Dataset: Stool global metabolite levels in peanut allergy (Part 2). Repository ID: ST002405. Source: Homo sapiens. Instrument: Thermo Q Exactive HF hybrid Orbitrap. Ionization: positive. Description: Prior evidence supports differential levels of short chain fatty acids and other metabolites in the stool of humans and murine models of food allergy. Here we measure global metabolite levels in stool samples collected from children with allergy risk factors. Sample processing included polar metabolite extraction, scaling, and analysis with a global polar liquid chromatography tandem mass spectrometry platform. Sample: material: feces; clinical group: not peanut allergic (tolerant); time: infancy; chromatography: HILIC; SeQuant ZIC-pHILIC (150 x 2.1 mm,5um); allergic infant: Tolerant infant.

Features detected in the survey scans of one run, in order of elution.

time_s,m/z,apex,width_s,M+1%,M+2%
293,228.1343,2.9e5,16,-,-
293,132.1021,2.5e5,12,-,-
293,254.1495,2.4e5,25,-,-
293,200.0921,2.4e5,22,-,-
293,147.1132,2.2e5,17,-,-
293,145.0971,2.2e5,6,-,-
293,177.0660,1.8e5,7,-,-
294,225.1237,5.9e5,47,-,-
294,442.3144,5.7e5,42,28,-
294,231.1345,3.1e5,24,-,-
294,513.3035,2.8e5,11,-,-
294,288.1926,2.8e5,21,-,-
294,167.0930,2.7e5,22,-,-
294,163.1329,2.4e5,31,-,-
294,635.3442,2.1e5,16,-,-
294,343.1846,1.7e5,24,-,-
294,454.2641,1.6e5,17,-,-
294,737.2832,1.5e5,17,-,-
294,451.2295,1.4e5,19,-,-
296,83.0610,8.3e5,9,-,-
296,281.1507,2.1e5,26,-,-
296,86.0970,1.7e5,14,-,-
296,511.2866,1.5e5,14,-,-
296,270.1543,1.4e5,22,-,-
296,112.0873,1.4e5,6,-,-
297,110.0716,3.1e5,13,-,-
297,120.0660,2.1e5,13,-,-
297,155.0818,1.6e5,8,-,-
297,589.3060,1.6e5,16,-,-
297,246.1519,1.4e5,30,-,-
299,227.1164,5.1e5,16,-,-
299,123.0478,4.3e5,22,-,-
299,101.0796,4.1e5,22,-,-
299,228.1231,3.8e5,23,-,-
299,161.0924,3.2e5,21,-,-
299,148.0968,2.8e5,12,-,-
299,145.0976,2.8e5,7,-,-
299,557.2986,2.2e5,37,-,-
299,147.1133,2.2e5,8,-,-
299,474.2427,2.0e5,35,-,-
299,297.1439,1.4e5,16,-,-
299,233.1585,1.4e5,13,-,-
299,198.1240,1.3e5,8,-,-
300,250.1282,6.8e5,27,15,-
300,299.2317,5.5e5,40,-,-
300,299.2340,4.7e5,30,-,-
300,442.3185,4.0e5,15,-,-
300,204.0870,3.9e5,33,9,-
300,330.2007,3.1e5,40,-,-
300,428.2488,2.7e5,19,-,-
300,254.1503,2.3e5,15,-,-
300,154.0865,1.9e5,27,-,-
300,257.1491,1.8e5,24,-,-
300,343.1880,1.7e5,7,-,-
300,338.3407,1.4e5,19,-,-
300,249.1033,1.3e5,14,-,-
301,226.0566,3.5e5,19,-,-
301,174.1240,3.4e5,22,-,-
301,127.0508,3.3e5,9,-,-
301,235.0837,1.8e5,12,-,-
301,351.1678,1.8e5,18,-,-
301,261.1448,1.7e5,10,-,-
301,142.0866,1.6e5,27,-,-
301,226.1821,1.6e5,14,-,-
301,74.0971,1.4e5,29,-,-
301,264.1086,1.4e5,27,-,-
301,578.2766,1.3e5,27,-,-
303,104.0711,4.8e5,30,-,-
303,304.1852,3.1e5,50,-,-
303,177.0663,2.9e5,18,-,-
303,162.0586,1.5e5,10,-,-
303,243.0981,1.4e5,10,-,-
303,95.0610,1.3e5,13,-,-
303,180.1598,1.3e5,12,-,-
304,156.0658,6.2e5,21,-,-
304,172.0971,4.1e5,38,-,-
304,118.0867,3.3e5,38,-,-
304,211.1331,2.0e5,6,-,-
304,86.0607,1.9e5,17,-,-
304,233.1039,1.8e5,10,-,-
304,389.1884,1.3e5,31,-,-
306,157.0975,4.3e5,22,-,-
306,214.1077,2.4e5,43,-,-
306,206.1025,1.6e5,15,-,-
306,227.1501,1.5e5,32,-,-
306,300.1929,1.4e5,17,-,-
308,187.1081,3.6e5,30,-,-
308,145.0976,3.0e5,14,-,-
308,573.3107,2.2e5,68,31,-
308,213.1234,2.1e5,29,-,-
308,218.0930,1.9e5,27,-,-
308,86.0970,1.8e5,24,-,-
308,126.0555,1.5e5,12,-,-
308,274.1397,1.4e5,30,-,-
308,214.0909,1.4e5,26,-,-
308,246.1329,1.4e5,47,-,-
309,186.1127,3.4e5,43,-,-
309,228.1347,3.0e5,22,-,-
309,132.1023,1.9e5,24,-,-
312,275.1610,3.3e5,27,-,-
